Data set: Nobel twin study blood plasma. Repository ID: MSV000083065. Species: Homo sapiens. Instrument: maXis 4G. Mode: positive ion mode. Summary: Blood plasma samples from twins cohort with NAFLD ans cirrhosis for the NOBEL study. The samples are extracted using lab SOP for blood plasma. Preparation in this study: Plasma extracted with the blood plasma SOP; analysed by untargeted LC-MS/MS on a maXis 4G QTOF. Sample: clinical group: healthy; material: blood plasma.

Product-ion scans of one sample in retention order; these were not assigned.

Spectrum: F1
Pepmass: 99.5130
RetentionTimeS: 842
moz: [97.007, 82.029, 89.009, 88.004]
rel_int: [999, 371, 310, 292]

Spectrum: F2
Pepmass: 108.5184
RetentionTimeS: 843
moz: [88.005]
rel_int: [999]

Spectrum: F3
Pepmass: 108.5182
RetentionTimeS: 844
moz: [108.520, 92.052]
rel_int: [999, 437]

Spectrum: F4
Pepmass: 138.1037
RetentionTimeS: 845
moz: [138.101, 80.947, 110.072, 118.970, 97.078, 116.974, 122.084, 125.079, 111.091]
rel_int: [999, 386, 307, 135, 127, 127, 123, 119, 115]

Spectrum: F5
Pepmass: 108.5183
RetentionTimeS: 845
moz: [108.519, 99.514]
rel_int: [999, 896]

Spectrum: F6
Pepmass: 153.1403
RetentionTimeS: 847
moz: [153.141, 110.100, 124.088, 135.929, 111.077, 133.936]
rel_int: [999, 143, 136, 126, 112, 99]

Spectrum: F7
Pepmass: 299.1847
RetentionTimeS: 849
moz: [299.185, 80.946, 256.163, 253.182, 257.130, 220.867, 184.891, 137.135, 215.893, 244.004, 211.968, 297.175, 254.285, 255.131]
rel_int: [999, 130, 125, 113, 77, 75, 70, 66, 66, 53, 50, 49, 47, 41]

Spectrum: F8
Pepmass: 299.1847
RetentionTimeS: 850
moz: [299.185, 253.182, 162.905, 254.990, 217.041, 97.100, 160.093, 216.124, 233.946, 125.131, 297.236, 253.132, 254.137, 99.081]
rel_int: [999, 144, 114, 81, 69, 65, 65, 60, 58, 56, 54, 52, 52, 50]

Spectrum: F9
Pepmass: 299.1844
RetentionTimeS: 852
moz: [299.184, 242.845, 253.179, 158.966, 275.054, 80.950, 297.189, 216.004, 256.118, 153.094, 107.089, 120.956, 233.950, 188.985]
rel_int: [999, 126, 117, 105, 100, 95, 93, 90, 90, 83, 81, 74, 69, 67]

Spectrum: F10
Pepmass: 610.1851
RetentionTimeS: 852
moz: [355.074, 281.051, 239.095, 415.038, 285.013, 610.187, 221.086, 357.072, 356.073, 371.104, 149.136, 240.092, 268.995, 82.947]
rel_int: [999, 310, 305, 265, 257, 257, 249, 241, 233, 228, 191, 180, 180, 178]

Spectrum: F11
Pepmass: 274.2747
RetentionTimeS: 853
moz: [274.278, 80.950, 256.261, 255.248, 88.077, 231.086, 217.078, 107.969, 216.056, 211.840, 257.141, 202.109, 215.986, 145.045]
rel_int: [999, 193, 131, 67, 55, 55, 50, 47, 37, 36, 36, 34, 29, 22]

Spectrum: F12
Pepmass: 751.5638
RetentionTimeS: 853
moz: [184.074, 751.572, 361.271, 568.500, 125.001, 86.096, 362.283, 609.520, 390.271, 146.984, 569.509, 381.010, 559.529, 80.947]
rel_int: [999, 210, 156, 149, 107, 84, 84, 79, 63, 53, 50, 48, 47, 45]

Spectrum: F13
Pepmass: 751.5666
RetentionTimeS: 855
moz: [184.075, 751.569, 361.278, 390.279, 568.506, 609.534, 109.103, 387.287, 166.066, 124.999, 161.131, 692.498, 443.839, 362.287]
rel_int: [999, 300, 229, 135, 82, 81, 72, 62, 61, 58, 57, 54, 48, 47]

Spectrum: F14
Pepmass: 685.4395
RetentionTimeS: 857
moz: [685.431, 80.947, 467.054, 349.198, 354.888, 82.944, 457.795, 272.124, 168.037, 123.115, 235.963, 639.375, 123.053, 273.078]
rel_int: [999, 203, 182, 178, 171, 168, 168, 161, 153, 143, 139, 139, 136, 132]

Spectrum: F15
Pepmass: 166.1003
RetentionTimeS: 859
moz: [124.087, 166.100, 83.060, 125.085, 80.950, 121.976, 108.083, 127.146]
rel_int: [999, 983, 246, 201, 112, 79, 65, 57]

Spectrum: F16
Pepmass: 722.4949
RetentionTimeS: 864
moz: [685.437, 686.439, 663.455, 664.459, 495.267, 551.328, 383.142, 439.204, 607.393, 327.078]
rel_int: [999, 297, 187, 85, 69, 62, 53, 42, 37, 35]

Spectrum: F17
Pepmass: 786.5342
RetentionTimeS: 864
moz: [124.087, 184.074, 125.085, 783.574, 782.573, 784.579, 123.094, 185.079, 86.097]
rel_int: [999, 590, 154, 96, 89, 52, 41, 41, 30]

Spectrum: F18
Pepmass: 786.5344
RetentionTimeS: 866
moz: [124.088, 184.075, 125.084, 782.575, 783.577, 123.093, 125.000, 784.583, 185.076, 127.088, 663.451]
rel_int: [999, 491, 117, 90, 87, 48, 42, 40, 36, 33, 32]

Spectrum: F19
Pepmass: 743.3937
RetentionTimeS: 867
moz: [685.435, 686.441, 184.073, 687.433, 80.949, 743.403, 83.061, 601.528]
rel_int: [999, 549, 338, 141, 105, 98, 78, 37]

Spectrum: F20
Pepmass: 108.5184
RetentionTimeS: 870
moz: [108.082, 108.146]
rel_int: [999, 88]

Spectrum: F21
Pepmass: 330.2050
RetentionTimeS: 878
moz: [207.125, 165.115, 124.089, 330.205, 208.126, 230.142, 245.882, 258.857, 166.118, 218.872, 166.099, 148.087, 212.881, 91.054]
rel_int: [999, 472, 413, 171, 108, 104, 70, 59, 58, 56, 50, 45, 45, 43]

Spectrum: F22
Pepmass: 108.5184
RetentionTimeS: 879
moz: [97.010, 106.015, 88.005, 100.015, 98.013, 78.999, 83.996, 93.000, 89.003, 79.938, 87.010, 94.940, 95.952]
rel_int: [999, 981, 625, 575, 283, 269, 214, 182, 173, 164, 160, 160, 100]

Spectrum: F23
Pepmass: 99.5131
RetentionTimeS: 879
moz: [97.010, 88.005, 98.006, 89.003, 78.999, 83.998, 79.997]
rel_int: [999, 814, 176, 129, 123, 55, 32]

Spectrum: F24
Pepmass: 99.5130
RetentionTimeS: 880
moz: [97.010, 88.005, 79.000, 98.006, 89.003, 83.997, 79.998]
rel_int: [999, 739, 198, 190, 90, 44, 44]

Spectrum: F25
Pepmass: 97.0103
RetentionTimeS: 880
moz: [97.010, 88.006, 87.007, 79.002, 84.947, 86.005]
rel_int: [999, 167, 157, 146, 122, 118]

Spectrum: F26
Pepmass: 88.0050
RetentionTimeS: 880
moz: [88.005, 84.004, 78.998, 76.935]
rel_int: [999, 327, 138, 129]

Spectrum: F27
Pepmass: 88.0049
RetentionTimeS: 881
moz: [77.998, 83.997, 86.007, 78.999, 88.005]
rel_int: [999, 895, 714, 519, 376]

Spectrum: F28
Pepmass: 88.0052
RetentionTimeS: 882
moz: [88.004, 78.000, 86.007, 79.000, 79.997, 85.007]
rel_int: [999, 993, 465, 339, 207, 207]

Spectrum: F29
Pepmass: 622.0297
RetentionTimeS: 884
moz: [622.032, 540.014, 331.952, 291.939, 477.994, 475.987, 351.962, 245.937, 393.968, 289.948, 311.949, 459.397, 229.926, 608.687]
rel_int: [999, 146, 100, 59, 46, 44, 44, 43, 43, 40, 36, 36, 35, 35]

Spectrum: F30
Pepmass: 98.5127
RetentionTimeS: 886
moz: [87.005, 96.010, 97.010, 96.033, 88.005, 78.999, 78.002, 88.023, 86.007]
rel_int: [999, 636, 477, 265, 204, 192, 166, 124, 101]

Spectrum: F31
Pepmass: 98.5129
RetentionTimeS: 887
moz: [87.005, 78.000, 96.011, 88.007, 82.996, 96.035, 79.022, 77.013, 95.011, 86.009, 90.947]
rel_int: [999, 255, 191, 119, 102, 93, 52, 39, 39, 36, 34]

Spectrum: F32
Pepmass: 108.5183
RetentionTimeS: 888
moz: [87.004, 96.011, 78.000, 83.000, 98.014, 81.936, 81.999, 97.991, 97.026, 87.032, 104.020, 99.034, 89.942, 106.037]
rel_int: [999, 630, 185, 93, 80, 74, 59, 55, 54, 49, 47, 46, 42, 40]

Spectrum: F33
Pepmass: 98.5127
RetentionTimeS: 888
moz: [87.005, 96.010, 77.999, 88.006, 97.011, 86.008, 96.036, 90.950, 95.012, 77.005, 79.019, 96.061, 89.004, 78.019]
rel_int: [999, 706, 241, 205, 197, 149, 85, 61, 52, 48, 48, 45, 41, 38]

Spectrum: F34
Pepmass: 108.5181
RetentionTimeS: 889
moz: [87.005, 96.010, 78.000, 105.016, 106.036, 86.007, 98.027, 95.015, 82.999, 99.014, 90.947, 97.010, 105.038, 98.977]
rel_int: [999, 612, 176, 149, 128, 93, 92, 90, 70, 67, 51, 42, 42, 40]

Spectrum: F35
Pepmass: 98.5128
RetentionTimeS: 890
moz: [87.005, 96.010, 78.000, 97.011, 88.025, 88.005, 96.034, 79.019, 90.949, 95.011, 89.002, 93.995, 86.018]
rel_int: [999, 949, 230, 145, 144, 137, 100, 97, 68, 50, 46, 37, 36]

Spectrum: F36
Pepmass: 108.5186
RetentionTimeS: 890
moz: [87.005, 96.010, 77.999, 86.010, 95.012, 98.015, 82.998, 105.014, 97.025, 100.018, 88.002, 105.040, 100.076]
rel_int: [999, 681, 181, 126, 124, 119, 92, 83, 78, 76, 70, 35, 33]

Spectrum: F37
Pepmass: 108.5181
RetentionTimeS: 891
moz: [87.005, 96.010, 86.008, 78.000, 81.936, 105.014, 104.021, 106.018, 77.004, 88.025, 89.942, 97.031, 90.946, 98.989]
rel_int: [999, 437, 228, 165, 57, 53, 49, 49, 45, 38, 37, 37, 32, 32]

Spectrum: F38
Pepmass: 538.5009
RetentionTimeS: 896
moz: [498.497, 507.500, 498.995, 508.006, 510.015, 244.924, 494.264, 433.746, 481.670, 476.806, 467.749, 504.945, 220.033, 441.326]
rel_int: [999, 900, 386, 360, 291, 283, 257, 249, 214, 210, 206, 201, 197, 197]

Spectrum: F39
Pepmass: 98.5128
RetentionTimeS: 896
moz: [87.005, 96.010, 77.999, 88.003, 97.009, 86.006, 96.034, 88.952]
rel_int: [999, 691, 224, 62, 55, 55, 38, 31]

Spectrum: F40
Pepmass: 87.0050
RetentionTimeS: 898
moz: [87.005, 84.960, 77.996, 79.943, 85.086]
rel_int: [999, 777, 221, 94, 59]

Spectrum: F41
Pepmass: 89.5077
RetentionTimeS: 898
moz: [87.005, 78.000, 81.937, 88.005, 82.997, 86.008, 79.000, 77.000]
rel_int: [999, 384, 172, 63, 62, 60, 31, 30]

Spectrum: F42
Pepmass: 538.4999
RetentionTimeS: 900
moz: [507.494, 498.495, 527.484, 508.986, 508.771, 219.882, 319.714, 491.948, 397.807, 212.875, 466.779, 519.493, 194.976, 332.215]
rel_int: [999, 818, 480, 411, 240, 215, 211, 211, 206, 201, 196, 191, 186, 186]

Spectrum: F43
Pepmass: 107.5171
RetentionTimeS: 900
moz: [87.005, 86.007, 96.010, 78.000, 88.934, 105.935, 90.948, 82.998, 81.940, 99.014, 99.950, 95.010, 89.939, 88.910]
rel_int: [999, 460, 402, 345, 277, 244, 218, 136, 129, 110, 106, 80, 56, 55]

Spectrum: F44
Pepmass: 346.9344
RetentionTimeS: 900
moz: [246.865, 264.876, 282.883, 208.882, 260.891, 179.881, 143.861, 172.861, 197.892, 278.896, 308.912, 290.898, 306.890, 191.871]
rel_int: [999, 918, 503, 280, 261, 235, 231, 205, 195, 193, 169, 160, 156, 152]

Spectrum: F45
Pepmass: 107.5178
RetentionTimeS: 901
moz: [87.005, 78.000, 88.933, 96.009, 86.008, 105.936, 77.002, 99.015, 99.949, 81.938, 79.943, 88.059, 89.938, 84.016]
rel_int: [999, 303, 233, 216, 183, 116, 107, 98, 96, 73, 55, 47, 39, 37]

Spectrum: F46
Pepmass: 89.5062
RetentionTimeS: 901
moz: [87.005, 77.999, 81.938, 82.998]
rel_int: [999, 185, 58, 55]
